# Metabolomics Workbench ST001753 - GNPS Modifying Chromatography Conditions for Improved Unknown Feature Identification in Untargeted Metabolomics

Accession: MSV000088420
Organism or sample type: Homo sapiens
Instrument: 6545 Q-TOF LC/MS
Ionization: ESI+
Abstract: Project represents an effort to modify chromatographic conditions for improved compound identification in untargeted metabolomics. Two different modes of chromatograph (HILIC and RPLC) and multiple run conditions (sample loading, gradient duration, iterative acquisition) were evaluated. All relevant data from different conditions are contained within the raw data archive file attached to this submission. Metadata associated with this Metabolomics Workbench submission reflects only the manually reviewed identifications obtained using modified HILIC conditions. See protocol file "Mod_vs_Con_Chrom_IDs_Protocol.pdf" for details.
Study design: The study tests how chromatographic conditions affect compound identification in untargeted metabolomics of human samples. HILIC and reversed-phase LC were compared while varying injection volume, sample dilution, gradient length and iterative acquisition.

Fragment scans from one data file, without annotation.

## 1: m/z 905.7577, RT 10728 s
44.0506 [4] 74.0959 [11] 304.9850 [1] 369.2553 [1] 430.8592 [1] 621.4780 [1] 628.5391 [1] 636.1646 [1] 679.9847 [3] 702.8136 [1] 829.7126 [1] 896.6656 [1] 905.7559 [100]

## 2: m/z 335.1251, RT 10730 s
47.0681 [22] 111.8703 [3] 150.0277 [15] 165.0592 [11] 166.8693 [7] 225.8972 [2] 244.7883 [3] 267.0594 [9] 275.1624 [11] 303.0766 [10] 303.1533 [19] 306.8956 [3] 313.9529 [9] 335.1228 [100]

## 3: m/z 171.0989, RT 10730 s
60.0538 [15] 65.0375 [25] 78.9509 [47] 92.9660 [28] 93.9646 [5] 94.9746 [46] 97.9373 [100] 98.9463 [4] 111.0419 [5] 126.8735 [39] 128.0631 [14] 153.0434 [13] 153.8629 [76]

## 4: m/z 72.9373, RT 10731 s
41.0382 [15] 42.0340 [19] 43.0172 [19] 45.0339 [62] 45.0620 [1] 55.0545 [21] 55.0874 [1] 55.9342 [65] 56.0560 [1] 72.9369 [100]

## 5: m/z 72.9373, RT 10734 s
42.0335 [12] 44.0505 [18] 45.0336 [45] 45.0538 [16] 55.0533 [15] 55.9346 [100] 55.9610 [2] 58.0650 [5] 72.9372 [63]

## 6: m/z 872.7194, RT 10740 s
40.9602 [2] 359.1224 [1] 464.8589 [1] 482.3222 [1] 600.8398 [1] 669.8112 [1] 759.0233 [1] 802.4018 [1] 804.5422 [1] 808.6553 [1] 850.9589 [1] 872.7166 [100]

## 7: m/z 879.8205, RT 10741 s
46.0655 [100] 47.0687 [4] 90.9777 [6] 158.9604 [1] 265.2562 [1] 336.9241 [3] 346.8806 [2] 451.3496 [3] 577.5110 [3] 578.5160 [3] 579.5219 [3] 580.5285 [5] 598.5729 [1] 605.5441 [2] 606.5505 [10] 811.7322 [3] 815.6787 [2] 848.3676 [1] 864.4344 [4] 879.8170 [14]

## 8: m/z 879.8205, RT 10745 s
45.9814 [1] 46.0656 [100] 47.0682 [3] 74.0969 [2] 81.0684 [1] 431.8980 [2] 451.3559 [4] 472.8919 [1] 483.8800 [2] 577.5082 [2] 578.5278 [6] 578.6375 [1] 579.5995 [1] 580.5269 [4] 605.5536 [3] 606.5567 [5] 608.8697 [1] 712.8035 [1] 718.9121 [1] 812.6730 [1] 879.8152 [12]

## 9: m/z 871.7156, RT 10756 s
60.0810 [2] 466.9605 [1] 599.8472 [1] 644.1145 [1] 689.4235 [1] 804.5485 [1] 838.3868 [1] 871.7126 [100]

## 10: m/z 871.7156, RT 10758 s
709.7721 [1] 737.1327 [1] 803.7031 [1] 804.5546 [2] 871.7155 [100]

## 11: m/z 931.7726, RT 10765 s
72.0862 [4] 100.1112 [28] 226.9497 [2] 308.8813 [1] 310.1388 [2] 455.8740 [1] 575.4894 [1] 634.1735 [1] 649.5040 [1] 713.0060 [2] 726.8537 [1] 728.8082 [2] 786.4363 [1] 796.7963 [1] 895.9752 [1] 931.7695 [100]

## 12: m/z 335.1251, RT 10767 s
91.0556 [26] 99.0767 [20] 185.0523 [16] 190.9227 [28] 196.8781 [16] 227.1028 [4] 236.8406 [3] 258.9908 [33] 303.1365 [12] 335.1217 [100]

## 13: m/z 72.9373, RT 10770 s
41.0385 [24] 41.0632 [1] 41.1201 [3] 42.0332 [17] 42.3272 [4] 43.2508 [2] 44.0499 [100] 44.0772 [2] 45.0324 [17] 45.0965 [3] 55.0536 [15] 55.9343 [100] 55.9693 [2] 56.0488 [15] 57.0578 [7] 70.0655 [13] 72.9369 [47]

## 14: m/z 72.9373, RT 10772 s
41.2510 [4] 43.0179 [31] 44.0506 [22] 44.4173 [2] 45.0335 [50] 45.0462 [16] 55.9346 [45] 56.9424 [6] 57.9627 [1] 58.0650 [13] 72.9374 [100]

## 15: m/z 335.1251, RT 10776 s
91.0531 [6] 202.8954 [3] 226.8895 [7] 228.9785 [20] 257.9939 [8] 279.2064 [21] 290.8686 [15] 291.1894 [5] 303.1263 [10] 303.2221 [6] 305.0333 [9] 332.9844 [1] 335.1269 [100]

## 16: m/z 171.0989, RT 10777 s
53.9474 [100] 53.9704 [3] 68.9393 [36] 93.9656 [8] 96.9395 [76] 97.9351 [80] 97.9619 [4] 98.9602 [67] 137.9579 [15]

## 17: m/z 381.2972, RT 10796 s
64.9759 [29] 64.9970 [2] 80.9481 [17] 88.1106 [25] 90.9754 [8] 109.1004 [40] 115.0736 [21] 143.0479 [16] 173.0946 [21] 299.9534 [9] 313.1777 [8] 313.3870 [6] 338.3749 [25] 346.3604 [16] 381.2935 [100]

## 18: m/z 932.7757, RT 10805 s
100.1122 [20] 226.9496 [1] 329.8949 [1] 440.8836 [1] 515.1132 [3] 577.0638 [1] 651.5184 [1] 660.7645 [1] 785.0537 [2] 855.6617 [1] 899.0582 [1] 900.3467 [2] 932.7714 [100]

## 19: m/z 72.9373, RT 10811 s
41.0394 [13] 43.0549 [6] 43.4298 [2] 44.0497 [4] 52.0427 [6] 53.0384 [1] 55.0531 [4] 55.9346 [67] 55.9638 [1] 57.3999 [3] 72.9371 [100]

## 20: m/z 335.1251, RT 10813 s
64.9783 [27] 73.0644 [16] 90.9772 [100] 143.0696 [22] 211.1773 [56] 211.2370 [3] 229.0707 [16] 244.7901 [15] 246.0748 [19] 272.1176 [29] 281.1505 [6] 289.1276 [12] 335.1240 [89]

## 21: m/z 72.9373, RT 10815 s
41.0382 [30] 42.0325 [1] 43.0177 [7] 43.0391 [13] 44.0138 [3] 44.0503 [59] 45.0152 [16] 45.0337 [30] 46.0660 [7] 55.0542 [23] 55.9346 [48] 55.9700 [1] 56.0488 [11] 56.9630 [2] 72.9363 [100]

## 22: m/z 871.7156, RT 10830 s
100.1095 [2] 461.8646 [1] 514.8855 [2] 531.8334 [1] 574.4632 [1] 582.8862 [1] 602.5109 [1] 803.5384 [1] 804.5627 [2] 817.1725 [1] 822.6252 [1] 838.5923 [3] 860.7803 [2] 866.4564 [1] 871.7131 [100]

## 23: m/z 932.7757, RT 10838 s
46.0634 [2] 64.0156 [3] 100.1111 [12] 101.1162 [1] 439.2211 [1] 456.3006 [1] 540.8920 [1] 575.5052 [1] 577.3653 [1] 603.5244 [1] 608.8706 [1] 649.5693 [1] 650.4907 [1] 652.5250 [1] 659.5864 [1] 660.8065 [2] 728.8075 [2] 760.0643 [1] 762.4485 [1] 837.8153 [1] 864.3454 [1] 899.5659 [2] 932.7722 [100]

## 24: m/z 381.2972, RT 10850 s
46.0637 [6] 64.9774 [4] 164.8941 [10] 175.0858 [23] 176.9175 [21] 196.0591 [23] 223.1045 [6] 263.0716 [20] 265.2696 [59] 265.3228 [5] 281.0370 [10] 360.9960 [14] 381.2976 [100]

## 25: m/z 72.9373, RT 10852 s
41.0379 [12] 44.0479 [6] 44.2042 [2] 44.9787 [6] 45.0340 [100] 45.0601 [4] 45.2508 [3] 55.9352 [57] 70.0660 [2] 70.4945 [1] 70.5734 [3] 72.9373 [62]

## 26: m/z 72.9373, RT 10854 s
41.0390 [8] 43.0185 [5] 43.0550 [9] 44.0503 [13] 45.0340 [34] 46.0646 [5] 55.9349 [37] 56.1944 [2] 72.9369 [100]

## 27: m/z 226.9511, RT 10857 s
55.0533 [6] 82.9337 [4] 90.9758 [100] 114.0914 [2] 135.0438 [5] 141.0508 [5] 167.0181 [18] 167.8553 [4] 182.0912 [4] 197.0280 [6] 198.8196 [4]

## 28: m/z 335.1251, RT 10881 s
90.9728 [16] 91.0557 [89] 91.0823 [5] 158.9119 [19] 212.8777 [11] 228.8122 [14] 247.1266 [4] 262.8040 [41] 280.0700 [6] 289.9869 [11] 290.1913 [13] 303.1257 [15] 335.1245 [100]

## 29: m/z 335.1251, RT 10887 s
45.0337 [9] 64.9778 [17] 216.0335 [9] 218.8035 [10] 258.9878 [7] 261.7054 [1] 277.1731 [13] 277.2062 [2] 303.0055 [7] 317.6992 [4] 335.1240 [100]

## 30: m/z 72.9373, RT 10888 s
42.0342 [41] 43.0174 [22] 44.0501 [98] 45.0333 [100] 45.0528 [31] 55.9341 [45] 56.0055 [2] 57.0135 [3] 72.9373 [46]

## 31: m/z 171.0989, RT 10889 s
43.0535 [59] 49.9454 [92] 52.9417 [16] 57.9344 [55] 57.9494 [8] 79.9515 [46] 93.9733 [82] 94.9757 [71] 96.9365 [20] 97.9362 [100] 97.9652 [5]

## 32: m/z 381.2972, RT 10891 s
61.0374 [15] 88.9777 [10] 159.0701 [6] 195.1203 [18] 198.9040 [21] 198.9619 [2] 218.1117 [30] 236.0898 [17] 236.1316 [1] 249.0676 [8] 269.9207 [10] 296.1986 [9] 309.1105 [19] 309.3035 [6] 322.7897 [2] 349.2309 [9] 381.2953 [100]

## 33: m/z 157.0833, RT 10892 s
44.0136 [26] 44.0380 [1] 52.9481 [68] 52.9758 [2] 55.0533 [10] 55.9366 [4] 77.0374 [14] 77.0798 [3] 96.9373 [100] 128.0604 [6]

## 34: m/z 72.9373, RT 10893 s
42.0353 [12] 43.0010 [18] 43.0169 [11] 43.0382 [8] 44.0110 [2] 44.0504 [100] 44.0864 [2] 45.0337 [81] 55.9348 [64] 56.0495 [12] 56.2412 [2] 58.0419 [2] 72.9373 [91]

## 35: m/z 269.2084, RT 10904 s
57.0708 [50] 58.0661 [76] 64.9780 [61] 79.0498 [30] 81.0678 [30] 83.0817 [12] 93.0703 [78] 114.1260 [66] 169.0436 [50] 182.1119 [6] 226.2547 [100] 269.2064 [31]

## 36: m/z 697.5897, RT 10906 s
64.9785 [1] 73.0636 [1] 81.0699 [2] 148.1207 [1] 163.1455 [1] 273.2567 [1] 329.2451 [11] 330.2553 [1] 369.3474 [1] 528.2922 [1] 629.7953 [1] 637.3006 [1] 665.9180 [1] 697.5875 [100]

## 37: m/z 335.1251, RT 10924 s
57.0694 [30] 64.9771 [11] 134.9984 [11] 165.8736 [3] 178.9211 [1] 204.9844 [15] 215.1729 [8] 267.1739 [11] 304.0889 [19] 304.1362 [1] 306.2772 [34] 306.3537 [1] 335.1256 [100]

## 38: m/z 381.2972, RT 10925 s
64.9783 [22] 176.9219 [10] 191.1786 [49] 191.2393 [3] 245.0772 [8] 246.9287 [30] 265.2730 [3] 279.1163 [7] 335.7427 [4] 338.1506 [5] 363.0468 [3] 381.2979 [100]

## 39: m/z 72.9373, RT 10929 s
41.0393 [15] 42.2021 [2] 43.0176 [10] 44.0149 [6] 44.0507 [23] 44.1998 [4] 45.0340 [42] 53.0402 [9] 55.0543 [33] 55.0780 [2] 55.9348 [87] 57.0331 [23] 72.9377 [100]

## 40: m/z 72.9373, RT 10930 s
41.0383 [22] 42.0102 [14] 42.9993 [13] 43.0177 [7] 44.0128 [3] 44.0489 [18] 45.0341 [23] 45.0848 [2] 55.9347 [70] 72.9367 [100]

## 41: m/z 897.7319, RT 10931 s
113.9163 [1] 479.8954 [3] 592.8275 [2] 627.5278 [1] 670.6516 [1] 676.6631 [1] 760.8317 [1] 803.8915 [1] 812.8233 [2] 828.5381 [2] 829.5490 [2] 888.1538 [1] 897.7288 [100]

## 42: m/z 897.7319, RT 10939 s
131.0134 [1] 158.9591 [2] 227.9521 [3] 284.2715 [2] 286.9566 [1] 301.1477 [1] 308.1027 [2] 404.9131 [1] 433.1036 [2] 531.0983 [1] 558.8583 [1] 626.8313 [1] 647.7781 [1] 713.8154 [1] 829.5720 [1] 830.5627 [2] 854.7000 [1] 863.0910 [1] 877.9815 [1] 897.7287 [100]

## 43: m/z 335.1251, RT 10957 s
90.9792 [5] 148.0717 [12] 164.9250 [2] 167.8601 [31] 167.9130 [2] 218.1619 [19] 218.1964 [2] 289.2047 [2] 303.2295 [18] 317.2032 [17] 335.1228 [100]

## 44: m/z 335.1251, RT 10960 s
83.0472 [23] 88.9809 [14] 179.0630 [16] 216.9248 [14] 221.1293 [21] 226.8922 [11] 228.9057 [5] 229.8036 [12] 258.9883 [13] 288.9997 [19] 291.2841 [4] 335.1221 [100]

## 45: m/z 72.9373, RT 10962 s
41.0381 [3] 42.0335 [16] 43.0005 [9] 44.0130 [14] 44.0500 [45] 44.3107 [2] 44.9965 [9] 45.0340 [69] 45.0563 [34] 45.0821 [2] 45.5436 [3] 55.9349 [100] 72.9374 [72]

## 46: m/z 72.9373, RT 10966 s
43.0178 [5] 43.1654 [2] 45.0339 [100] 45.1036 [1] 45.5461 [1] 55.9344 [20] 72.9370 [71]

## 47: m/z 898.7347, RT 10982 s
218.9140 [1] 227.9577 [1] 548.7042 [1] 591.3666 [1] 627.8057 [1] 694.8225 [1] 695.1632 [1] 782.5598 [1] 822.8175 [1] 830.5549 [1] 831.5674 [1] 898.7320 [100]

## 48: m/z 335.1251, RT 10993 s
135.0024 [8] 135.0238 [1] 231.1746 [4] 335.1217 [100]

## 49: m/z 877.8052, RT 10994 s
67.0545 [2] 81.0686 [2] 111.1151 [1] 265.2511 [1] 266.2520 [2] 577.5189 [45] 578.5209 [100] 579.5275 [8] 603.5339 [25] 604.5367 [50] 605.5369 [4] 860.7751 [3] 877.8049 [51]

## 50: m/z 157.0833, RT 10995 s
49.9441 [11] 52.9479 [56] 53.9490 [6] 59.0464 [41] 68.9423 [23] 69.0698 [58] 93.0683 [22] 94.9422 [13] 94.9721 [1] 96.9374 [100] 111.0426 [9]

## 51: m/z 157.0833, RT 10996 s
43.0534 [32] 51.9403 [8] 52.9479 [100] 92.9675 [21] 94.9430 [94] 96.9371 [97] 96.9676 [4] 97.9383 [23] 112.8988 [25] 112.9288 [3] 122.0722 [22] 140.1110 [43] 140.1553 [2]
